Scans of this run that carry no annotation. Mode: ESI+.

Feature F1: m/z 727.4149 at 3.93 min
(70.027, 6%),(86.061, 5%),(116.039, 12%),(136.048, 8%),(183.127, 19%),(211.124, 16%),(215.120, 16%),(229.136, 100%),(230.096, 7%),(230.139, 14%),(244.112, 14%),(245.098, 14%),(261.119, 68%),(262.123, 12%),(263.125, 7%),(289.116, 63%),(290.119, 14%),(301.116, 7%),(326.196, 10%),(344.173, 7%),(360.184, 8%),(386.176, 20%),(387.181, 5%),(439.287, 8%),(455.260, 5%),(499.261, 10%),(724.400, 10%),(725.405, 8%)

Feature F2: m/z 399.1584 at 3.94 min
(167.036, 12%),(185.049, 31%),(186.051, 5%),(195.034, 6%),(213.046, 20%),(214.050, 3%),(248.102, 13%),(249.104, 3%),(266.113, 100%),(267.117, 19%),(294.110, 2%)

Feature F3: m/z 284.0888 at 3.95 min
(140.022, 9%),(167.036, 87%),(168.039, 9%),(185.049, 100%),(186.051, 12%),(195.034, 9%),(213.046, 23%),(214.049, 3%),(238.080, 25%),(284.088, 3%)

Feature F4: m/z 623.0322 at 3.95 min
(70.027, 9%),(116.040, 17%),(183.126, 85%),(184.130, 7%),(188.023, 16%),(206.035, 25%),(211.124, 64%),(212.127, 7%),(229.136, 18%),(273.120, 100%),(274.123, 15%),(301.117, 70%),(302.119, 9%),(326.195, 20%),(331.943, 11%),(351.949, 7%),(393.964, 21%),(398.174, 26%),(413.970, 15%),(415.966, 13%),(455.983, 18%),(457.979, 6%),(475.989, 22%),(477.984, 35%),(540.004, 94%),(541.006, 8%),(558.016, 28%),(623.032, 91%)

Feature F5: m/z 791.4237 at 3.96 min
(70.026, 6%),(116.040, 3%),(183.127, 25%),(184.130, 3%),(211.124, 13%),(215.120, 3%),(229.136, 100%),(230.095, 3%),(230.140, 14%),(244.113, 6%),(245.098, 3%),(258.046, 7%),(325.129, 78%),(326.133, 14%),(326.196, 7%),(342.232, 3%),(344.171, 4%),(353.126, 68%),(354.130, 14%),(383.221, 3%),(439.285, 14%),(440.290, 4%),(450.182, 14%),(451.184, 4%),(535.273, 4%),(563.270, 11%),(564.273, 3%),(791.424, 5%)

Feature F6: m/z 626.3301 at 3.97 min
(70.026, 10%),(116.040, 15%),(183.127, 76%),(184.130, 9%),(188.024, 16%),(206.036, 25%),(207.038, 3%),(211.124, 54%),(212.127, 7%),(217.053, 2%),(229.136, 10%),(273.120, 100%),(274.123, 17%),(301.117, 61%),(302.119, 11%),(326.196, 15%),(327.199, 4%),(398.174, 19%),(399.178, 5%),(511.264, 2%),(623.032, 11%),(624.032, 3%)

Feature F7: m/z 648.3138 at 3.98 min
(70.027, 2%),(116.040, 2%),(120.050, 1%),(138.025, 2%),(183.127, 2%),(211.123, 2%),(217.100, 1%),(229.136, 6%),(244.111, 2%),(245.110, 1%),(251.120, 3%),(273.116, 1%),(295.103, 1%),(297.121, 1%),(324.087, 2%),(326.194, 1%),(341.110, 1%),(344.173, 1%),(348.180, 5%),(374.177, 1%),(438.169, 7%),(439.170, 2%),(505.249, 7%),(506.254, 2%),(533.245, 1%),(551.257, 22%),(552.259, 6%),(648.312, 100%)

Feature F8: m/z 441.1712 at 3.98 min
(167.036, 12%),(185.048, 29%),(186.052, 4%),(195.034, 7%),(212.062, 5%),(213.046, 26%),(214.050, 4%),(248.101, 11%),(266.113, 100%),(267.116, 23%),(280.131, 6%),(294.110, 4%),(296.089, 23%),(297.092, 5%),(324.087, 3%)

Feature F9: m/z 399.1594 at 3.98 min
(70.027, 6%),(84.045, 5%),(110.037, 6%),(116.039, 5%),(120.050, 7%),(129.072, 6%),(130.060, 5%),(167.036, 11%),(185.049, 29%),(186.052, 6%),(188.023, 6%),(195.034, 11%),(206.037, 8%),(213.046, 23%),(229.134, 4%),(231.101, 4%),(235.104, 5%),(248.102, 13%),(255.102, 4%),(257.078, 4%),(258.046, 19%),(266.113, 100%),(267.117, 15%),(273.121, 5%),(307.119, 4%),(325.128, 28%),(326.127, 8%),(353.128, 8%)

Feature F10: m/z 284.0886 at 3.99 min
(107.017, 4%),(110.040, 7%),(112.007, 9%),(116.956, 4%),(120.051, 24%),(121.037, 4%),(130.973, 23%),(140.021, 14%),(143.034, 4%),(148.984, 12%),(149.990, 5%),(167.000, 8%),(167.036, 89%),(168.038, 8%),(181.053, 4%),(185.049, 100%),(186.052, 22%),(195.032, 6%),(213.045, 24%),(223.081, 5%),(238.081, 17%),(280.127, 4%)

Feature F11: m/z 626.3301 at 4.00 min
(70.026, 11%),(116.040, 17%),(183.127, 75%),(184.130, 9%),(188.023, 16%),(206.036, 27%),(207.039, 3%),(211.124, 52%),(212.127, 7%),(217.053, 2%),(229.137, 10%),(273.120, 100%),(274.123, 17%),(301.117, 59%),(302.120, 10%),(326.196, 13%),(327.198, 3%),(398.174, 17%),(399.177, 5%),(541.007, 2%),(623.031, 19%),(624.035, 4%)

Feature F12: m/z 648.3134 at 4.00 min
(70.027, 3%),(116.040, 3%),(120.050, 2%),(183.127, 3%),(211.125, 3%),(217.100, 6%),(227.086, 2%),(229.138, 8%),(230.098, 2%),(244.111, 7%),(245.105, 2%),(251.120, 3%),(263.121, 2%),(280.129, 2%),(296.089, 10%),(297.124, 1%),(324.086, 20%),(341.111, 2%),(348.180, 6%),(437.182, 3%),(438.169, 8%),(439.174, 2%),(505.251, 10%),(506.251, 3%),(551.258, 24%),(552.260, 7%),(553.265, 2%),(648.312, 100%)

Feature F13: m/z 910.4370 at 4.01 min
(116.040, 1%),(179.059, 2%),(183.126, 2%),(211.125, 4%),(215.120, 2%),(217.108, 1%),(227.082, 2%),(229.137, 10%),(230.095, 3%),(230.138, 2%),(244.113, 4%),(245.104, 2%),(285.110, 5%),(286.163, 2%),(326.196, 5%),(327.196, 1%),(344.172, 4%),(360.186, 1%),(383.221, 11%),(384.221, 3%),(405.204, 3%),(583.323, 1%),(627.352, 5%),(628.353, 2%),(649.330, 2%),(797.354, 8%),(798.362, 3%),(910.436, 100%)

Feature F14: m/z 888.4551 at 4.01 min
(70.027, 4%),(116.040, 2%),(155.056, 7%),(183.127, 3%),(211.124, 3%),(215.121, 2%),(217.114, 3%),(229.136, 58%),(230.139, 6%),(244.112, 5%),(245.101, 3%),(252.118, 3%),(270.128, 2%),(286.162, 18%),(287.167, 3%),(326.196, 4%),(337.213, 5%),(344.173, 4%),(359.150, 24%),(360.154, 5%),(360.180, 4%),(365.211, 4%),(383.220, 100%),(384.223, 20%),(385.227, 3%),(506.225, 7%),(627.350, 3%),(660.303, 2%)

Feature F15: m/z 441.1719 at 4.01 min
(167.036, 13%),(185.049, 34%),(186.052, 3%),(195.033, 7%),(212.062, 2%),(213.046, 30%),(214.048, 3%),(224.063, 3%),(248.101, 2%),(262.119, 3%),(266.114, 23%),(267.118, 5%),(280.130, 100%),(281.133, 19%),(282.136, 2%),(296.089, 7%),(308.127, 7%)

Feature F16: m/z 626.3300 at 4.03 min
(70.026, 13%),(116.040, 18%),(183.126, 76%),(184.130, 9%),(188.023, 17%),(206.036, 30%),(207.040, 3%),(211.124, 51%),(212.127, 7%),(217.054, 3%),(229.137, 22%),(273.120, 100%),(274.122, 15%),(301.117, 54%),(302.120, 10%),(326.196, 14%),(327.198, 4%),(394.966, 3%),(398.175, 14%),(399.179, 4%),(477.986, 3%),(478.987, 3%),(540.005, 3%),(541.007, 11%),(559.020, 4%),(622.029, 5%),(623.031, 94%),(624.034, 19%)

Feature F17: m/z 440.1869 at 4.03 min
(167.037, 10%),(185.049, 27%),(186.053, 3%),(195.034, 5%),(212.062, 4%),(213.046, 22%),(214.048, 3%),(224.064, 2%),(229.137, 2%),(262.118, 3%),(266.112, 9%),(280.130, 100%),(281.133, 23%),(282.073, 2%),(296.088, 4%),(308.127, 6%),(324.122, 3%)

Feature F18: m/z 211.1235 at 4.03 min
(70.026, 16%),(72.006, 3%),(86.061, 9%),(91.019, 2%),(98.026, 14%),(114.060, 7%),(115.024, 6%),(138.100, 16%),(140.022, 5%),(142.038, 3%),(153.040, 5%),(154.048, 21%),(155.053, 3%),(155.132, 4%),(166.041, 4%),(166.098, 4%),(167.036, 12%),(168.044, 6%),(169.052, 100%),(170.056, 15%),(183.033, 3%),(183.127, 9%),(185.048, 10%),(192.046, 7%),(192.972, 3%),(193.054, 81%),(194.058, 6%),(211.123, 17%)

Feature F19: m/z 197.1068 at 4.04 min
(70.027, 32%),(72.042, 20%),(91.018, 8%),(98.026, 35%),(100.044, 15%),(105.038, 6%),(108.036, 20%),(109.045, 7%),(117.038, 5%),(124.083, 44%),(125.084, 5%),(126.012, 5%),(126.052, 6%),(137.044, 9%),(141.113, 9%),(150.946, 5%),(153.041, 17%),(154.047, 100%),(155.051, 17%),(169.109, 35%),(180.079, 9%),(181.049, 7%),(195.089, 10%),(197.106, 40%)

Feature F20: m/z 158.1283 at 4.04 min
(74.971, 6%),(82.943, 8%),(83.979, 8%),(92.985, 34%),(111.997, 31%),(112.957, 7%),(115.023, 20%),(117.027, 18%),(130.036, 100%),(130.975, 9%),(131.042, 6%),(132.052, 20%),(143.046, 16%),(148.989, 7%),(158.127, 7%)

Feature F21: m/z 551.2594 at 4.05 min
(147.050, 5%),(167.036, 2%),(185.049, 6%),(195.034, 2%),(213.046, 9%),(244.112, 13%),(264.098, 6%),(280.130, 100%),(281.133, 24%),(282.137, 2%),(292.094, 3%),(308.127, 32%),(309.130, 8%)

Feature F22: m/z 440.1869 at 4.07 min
(70.027, 8%),(86.061, 4%),(105.038, 4%),(116.040, 5%),(120.050, 11%),(130.036, 6%),(167.036, 7%),(169.050, 3%),(183.127, 6%),(185.049, 30%),(186.052, 5%),(195.033, 10%),(195.090, 4%),(211.123, 5%),(213.046, 26%),(224.063, 5%),(229.135, 7%),(236.066, 3%),(266.114, 8%),(267.130, 6%),(280.130, 100%),(281.134, 25%),(282.072, 7%),(306.113, 8%),(308.127, 8%),(324.124, 17%),(405.269, 3%),(423.280, 5%)

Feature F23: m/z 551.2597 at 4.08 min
(147.050, 5%),(167.036, 2%),(185.048, 7%),(195.034, 2%),(213.046, 9%),(244.112, 12%),(245.115, 2%),(264.098, 6%),(280.130, 100%),(281.133, 22%),(282.138, 2%),(292.094, 2%),(308.127, 30%),(309.130, 7%)

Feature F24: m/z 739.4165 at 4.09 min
(70.026, 6%),(116.040, 4%),(183.127, 21%),(206.035, 6%),(211.124, 12%),(227.084, 4%),(229.136, 100%),(230.141, 13%),(236.122, 2%),(244.112, 3%),(245.099, 2%),(263.124, 3%),(273.119, 63%),(274.124, 8%),(275.127, 2%),(301.117, 66%),(302.120, 12%),(326.196, 2%),(353.219, 4%),(360.180, 3%),(398.175, 28%),(399.176, 8%),(407.198, 11%),(439.286, 9%),(440.289, 3%),(511.263, 4%),(622.027, 3%),(644.009, 5%)

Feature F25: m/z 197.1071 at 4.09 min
(70.026, 24%),(72.043, 15%),(79.017, 4%),(98.027, 46%),(98.942, 7%),(100.042, 12%),(101.045, 4%),(108.036, 5%),(111.996, 13%),(116.954, 4%),(123.059, 6%),(124.082, 41%),(125.043, 4%),(127.055, 5%),(137.044, 10%),(141.112, 6%),(150.944, 6%),(153.040, 21%),(154.047, 100%),(155.040, 4%),(169.110, 24%),(181.054, 4%),(197.106, 34%)

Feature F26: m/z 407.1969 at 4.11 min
(70.026, 2%),(84.009, 1%),(110.040, 1%),(116.039, 1%),(120.049, 2%),(153.023, 1%),(153.076, 1%),(158.039, 1%),(169.048, 1%),(178.108, 1%),(188.019, 1%),(197.107, 1%),(206.027, 2%),(211.101, 1%),(227.031, 1%),(263.073, 1%),(280.131, 2%),(290.091, 1%),(308.107, 1%),(333.151, 1%),(351.132, 17%),(352.138, 4%),(353.136, 1%),(363.204, 1%),(405.181, 1%),(405.219, 3%),(405.251, 1%),(407.197, 100%)

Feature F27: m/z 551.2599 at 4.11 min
(70.027, 3%),(109.069, 3%),(135.016, 6%),(141.999, 49%),(147.050, 5%),(153.029, 6%),(167.036, 3%),(183.126, 3%),(184.976, 3%),(185.048, 6%),(213.046, 8%),(229.135, 6%),(244.113, 14%),(264.099, 4%),(280.129, 100%),(281.133, 24%),(308.127, 34%),(309.129, 6%),(326.196, 5%),(353.234, 5%),(371.249, 6%),(372.252, 3%),(436.234, 4%),(487.243, 5%),(548.293, 7%),(548.358, 3%),(549.321, 9%),(549.372, 9%)

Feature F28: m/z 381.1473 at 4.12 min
(70.026, 6%),(77.001, 4%),(86.061, 3%),(95.015, 4%),(105.001, 100%),(106.004, 12%),(110.039, 5%),(116.039, 3%),(146.008, 18%),(163.035, 6%),(167.034, 4%),(185.049, 11%),(186.080, 5%),(191.085, 4%),(209.097, 18%),(212.062, 4%),(213.044, 5%),(224.063, 7%),(231.105, 25%),(232.107, 4%),(237.093, 6%),(238.079, 8%),(252.057, 3%),(280.130, 7%),(304.105, 9%),(378.215, 4%),(379.228, 5%),(381.148, 18%)

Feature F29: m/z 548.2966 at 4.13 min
(81.033, 6%),(93.035, 3%),(95.015, 4%),(95.051, 5%),(107.017, 7%),(107.053, 4%),(109.069, 7%),(111.012, 5%),(119.055, 3%),(121.071, 7%),(123.086, 4%),(135.016, 11%),(135.089, 5%),(141.999, 100%),(143.003, 3%),(147.090, 3%),(149.107, 4%),(153.029, 14%),(184.979, 7%),(202.990, 4%),(229.136, 4%),(280.130, 14%),(353.237, 10%),(371.248, 12%),(372.252, 4%),(487.240, 6%),(545.342, 4%),(548.296, 11%)

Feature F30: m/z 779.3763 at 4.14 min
(198.103, 2%),(226.100, 10%),(229.137, 4%),(280.130, 69%),(281.134, 12%),(308.127, 100%),(309.131, 21%),(310.136, 2%),(326.197, 2%),(355.152, 6%),(455.210, 2%),(472.233, 15%),(473.237, 4%)

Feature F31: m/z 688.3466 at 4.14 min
(70.027, 4%),(116.039, 9%),(183.126, 36%),(184.130, 4%),(211.124, 39%),(212.126, 6%),(229.137, 11%),(240.059, 3%),(268.056, 9%),(326.196, 18%),(327.199, 5%),(335.139, 100%),(336.142, 21%),(337.144, 3%),(363.135, 46%),(364.137, 10%),(460.193, 11%),(461.195, 4%)

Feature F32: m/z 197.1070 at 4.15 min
(70.026, 48%),(72.043, 26%),(98.026, 56%),(98.945, 7%),(100.042, 8%),(124.082, 49%),(126.050, 7%),(133.047, 5%),(134.971, 6%),(135.062, 5%),(137.042, 6%),(141.111, 20%),(142.038, 6%),(151.093, 7%),(152.079, 7%),(153.040, 34%),(154.047, 100%),(155.047, 9%),(169.109, 21%),(195.088, 8%),(197.107, 55%)

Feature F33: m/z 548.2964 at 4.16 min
(70.026, 12%),(107.017, 5%),(109.068, 6%),(121.071, 7%),(123.015, 6%),(135.016, 13%),(135.088, 8%),(141.999, 100%),(143.005, 5%),(153.029, 14%),(183.125, 7%),(184.976, 7%),(229.136, 15%),(230.097, 5%),(230.140, 5%),(263.120, 7%),(280.129, 32%),(281.133, 7%),(308.128, 9%),(342.144, 5%),(353.237, 11%),(354.239, 5%),(371.251, 10%),(448.271, 7%),(487.238, 9%),(488.243, 6%),(545.340, 9%),(548.295, 16%)

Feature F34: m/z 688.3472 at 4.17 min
(70.026, 5%),(116.040, 8%),(183.127, 40%),(184.130, 4%),(211.124, 39%),(212.128, 5%),(229.136, 12%),(240.059, 4%),(268.057, 10%),(326.196, 21%),(327.198, 4%),(335.140, 100%),(336.142, 22%),(337.145, 3%),(363.136, 44%),(364.138, 11%),(460.193, 12%),(461.192, 4%)

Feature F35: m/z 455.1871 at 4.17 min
(167.036, 10%),(185.049, 29%),(186.053, 4%),(195.033, 6%),(212.062, 8%),(213.046, 29%),(214.049, 3%),(262.120, 3%),(280.130, 100%),(281.133, 26%),(296.090, 25%),(297.094, 6%),(308.126, 8%),(324.085, 3%)

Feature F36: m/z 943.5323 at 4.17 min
(84.993, 6%),(129.025, 10%),(140.991, 14%),(147.038, 13%),(159.003, 10%),(163.035, 9%),(175.123, 7%),(177.016, 7%),(177.139, 7%),(191.159, 6%),(203.159, 21%),(205.140, 7%),(207.153, 8%),(215.161, 7%),(217.175, 15%),(219.156, 9%),(221.170, 14%),(229.135, 9%),(233.171, 6%),(247.188, 8%),(383.322, 10%),(405.344, 11%),(423.356, 100%),(424.359, 32%),(441.366, 85%),(442.371, 27%),(443.374, 6%),(599.395, 18%)

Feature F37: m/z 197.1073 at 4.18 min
(70.027, 39%),(72.039, 8%),(93.879, 8%),(98.026, 46%),(98.942, 6%),(100.042, 11%),(108.037, 5%),(109.045, 7%),(111.997, 6%),(124.082, 43%),(135.065, 5%),(141.111, 20%),(153.039, 18%),(154.048, 100%),(155.050, 10%),(169.110, 29%),(180.077, 10%),(197.107, 53%)

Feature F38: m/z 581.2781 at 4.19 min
(70.028, 12%),(215.120, 55%),(223.126, 14%),(229.116, 16%),(229.135, 25%),(323.138, 18%),(324.195, 47%),(368.659, 12%),(395.687, 36%),(396.189, 24%),(410.183, 14%),(433.183, 19%),(433.688, 14%),(437.268, 18%),(467.216, 22%),(467.719, 19%),(508.739, 41%),(509.237, 26%),(509.740, 17%),(522.735, 16%),(523.229, 25%),(531.741, 100%),(532.244, 65%),(532.745, 23%),(533.248, 14%),(566.333, 26%),(579.347, 24%),(581.279, 97%)

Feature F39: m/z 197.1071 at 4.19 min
(70.026, 29%),(72.042, 12%),(98.027, 40%),(98.943, 5%),(100.043, 7%),(124.083, 38%),(125.041, 4%),(125.086, 6%),(126.050, 3%),(141.110, 12%),(149.079, 4%),(152.079, 8%),(153.040, 8%),(154.048, 100%),(155.055, 7%),(156.057, 6%),(167.002, 4%),(169.108, 23%),(180.082, 6%),(182.060, 3%),(195.092, 3%),(197.108, 34%)

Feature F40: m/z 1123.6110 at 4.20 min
(227.083, 10%),(295.152, 58%),(296.155, 8%),(314.173, 13%),(342.170, 8%),(344.172, 62%),(345.174, 11%),(392.211, 56%),(393.211, 9%),(454.225, 15%),(455.214, 7%),(455.260, 14%),(472.235, 28%),(511.288, 37%),(512.295, 12%),(539.284, 100%),(540.286, 28%),(583.324, 58%),(584.326, 16%),(652.372, 65%),(653.373, 26%),(654.378, 8%),(780.432, 28%),(781.443, 14%),(926.503, 17%),(927.505, 13%),(1120.558, 8%),(1121.559, 7%)

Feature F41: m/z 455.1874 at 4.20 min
(86.061, 3%),(120.052, 2%),(130.974, 3%),(167.036, 9%),(185.048, 24%),(186.051, 5%),(195.034, 8%),(212.062, 3%),(213.046, 25%),(214.049, 3%),(262.117, 3%),(280.130, 100%),(281.134, 23%),(296.090, 10%),(297.093, 2%),(308.127, 7%)

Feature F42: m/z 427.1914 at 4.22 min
(167.036, 12%),(185.048, 31%),(186.052, 5%),(195.032, 6%),(212.062, 11%),(213.046, 25%),(214.048, 4%),(224.063, 3%),(250.079, 3%),(252.059, 2%),(262.119, 6%),(268.093, 4%),(280.130, 100%),(281.133, 23%),(308.126, 4%)

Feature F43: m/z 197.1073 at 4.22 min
(68.011, 6%),(70.026, 52%),(72.043, 19%),(98.027, 44%),(98.939, 5%),(100.041, 14%),(107.023, 4%),(111.997, 7%),(124.083, 48%),(124.991, 6%),(126.047, 6%),(130.973, 6%),(134.030, 4%),(137.043, 7%),(141.111, 21%),(147.001, 5%),(153.040, 15%),(154.048, 100%),(155.051, 7%),(169.109, 40%),(180.081, 6%),(181.049, 5%),(197.108, 37%)

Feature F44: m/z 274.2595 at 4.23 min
(70.026, 6%),(88.040, 11%),(102.059, 4%),(106.054, 8%),(130.975, 2%),(148.985, 2%),(167.001, 2%),(218.089, 2%),(230.229, 6%),(256.247, 19%),(257.256, 2%),(274.259, 100%)

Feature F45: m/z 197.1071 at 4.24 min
(70.026, 60%),(72.043, 20%),(98.026, 42%),(98.941, 5%),(99.030, 7%),(100.040, 5%),(109.045, 5%),(111.995, 7%),(122.053, 4%),(124.082, 45%),(124.988, 6%),(126.051, 4%),(137.044, 8%),(141.111, 22%),(142.036, 5%),(148.986, 5%),(153.040, 16%),(154.048, 100%),(155.051, 9%),(169.110, 35%),(180.080, 4%),(195.092, 6%),(197.106, 57%)

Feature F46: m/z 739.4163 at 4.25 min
(70.027, 5%),(183.126, 14%),(206.036, 3%),(211.124, 11%),(229.136, 100%),(230.140, 13%),(264.097, 2%),(273.120, 26%),(274.122, 4%),(292.093, 4%),(301.117, 33%),(302.120, 7%),(398.174, 17%),(399.177, 6%),(439.284, 8%),(511.263, 3%),(644.010, 4%)

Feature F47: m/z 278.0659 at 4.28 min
(98.943, 12%),(105.036, 19%),(112.959, 26%),(117.038, 9%),(130.972, 100%),(131.020, 27%),(133.035, 21%),(148.985, 89%),(157.076, 10%),(166.998, 31%),(175.088, 17%),(178.058, 10%),(185.048, 12%),(191.062, 29%),(219.062, 16%),(220.068, 10%),(221.076, 17%),(233.080, 10%),(233.116, 20%),(235.149, 13%),(236.061, 9%),(237.074, 22%),(247.058, 43%),(249.074, 25%),(251.089, 12%),(264.063, 15%),(265.068, 40%),(275.057, 35%)

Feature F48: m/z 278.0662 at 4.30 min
(105.038, 14%),(112.959, 27%),(130.972, 100%),(131.019, 22%),(148.985, 60%),(155.061, 9%),(167.000, 15%),(175.089, 15%),(191.065, 9%),(193.077, 11%),(203.063, 9%),(218.053, 9%),(219.062, 12%),(221.077, 9%),(231.060, 9%),(233.079, 17%),(233.114, 37%),(235.060, 12%),(237.076, 16%),(245.077, 8%),(247.059, 32%),(248.063, 18%),(249.075, 45%),(250.078, 12%),(263.055, 8%),(264.063, 15%),(265.069, 27%),(275.053, 22%)

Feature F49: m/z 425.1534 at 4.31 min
(119.018, 3%),(130.972, 9%),(131.020, 4%),(133.036, 6%),(148.986, 6%),(157.075, 8%),(166.998, 3%),(175.019, 2%),(175.088, 100%),(176.092, 15%),(189.070, 2%),(203.015, 5%),(235.056, 3%),(237.073, 3%),(247.057, 5%),(263.055, 3%),(264.060, 2%),(275.055, 8%),(279.086, 6%),(281.069, 2%),(291.051, 2%),(293.068, 3%),(307.083, 8%),(309.063, 3%),(319.121, 4%),(320.129, 3%),(331.120, 6%),(332.127, 2%)

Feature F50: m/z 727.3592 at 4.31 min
(70.026, 3%),(116.040, 7%),(183.126, 38%),(184.130, 5%),(211.124, 41%),(212.127, 7%),(229.136, 7%),(261.061, 2%),(279.072, 2%),(307.070, 10%),(326.197, 22%),(327.199, 6%),(374.152, 100%),(375.155, 25%),(376.158, 2%),(402.148, 39%),(403.151, 11%),(463.695, 3%),(499.204, 6%),(500.208, 3%)

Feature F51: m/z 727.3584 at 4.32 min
(70.026, 2%),(116.040, 8%),(183.126, 38%),(184.130, 4%),(211.124, 42%),(212.127, 7%),(229.137, 7%),(261.062, 3%),(279.072, 2%),(289.059, 3%),(307.070, 13%),(308.072, 2%),(326.196, 18%),(327.199, 5%),(374.152, 100%),(375.155, 25%),(376.158, 4%),(402.149, 38%),(403.151, 11%),(499.204, 7%)

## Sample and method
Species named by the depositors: Skin microbe isolates
MS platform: impact HD
Medium: TSB
Setting: human skin isolate
Extract: SPE HLB, 100% MeOH elution
Material: culture extract of skin isolate
Data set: Human Skin Microbiome Isolates
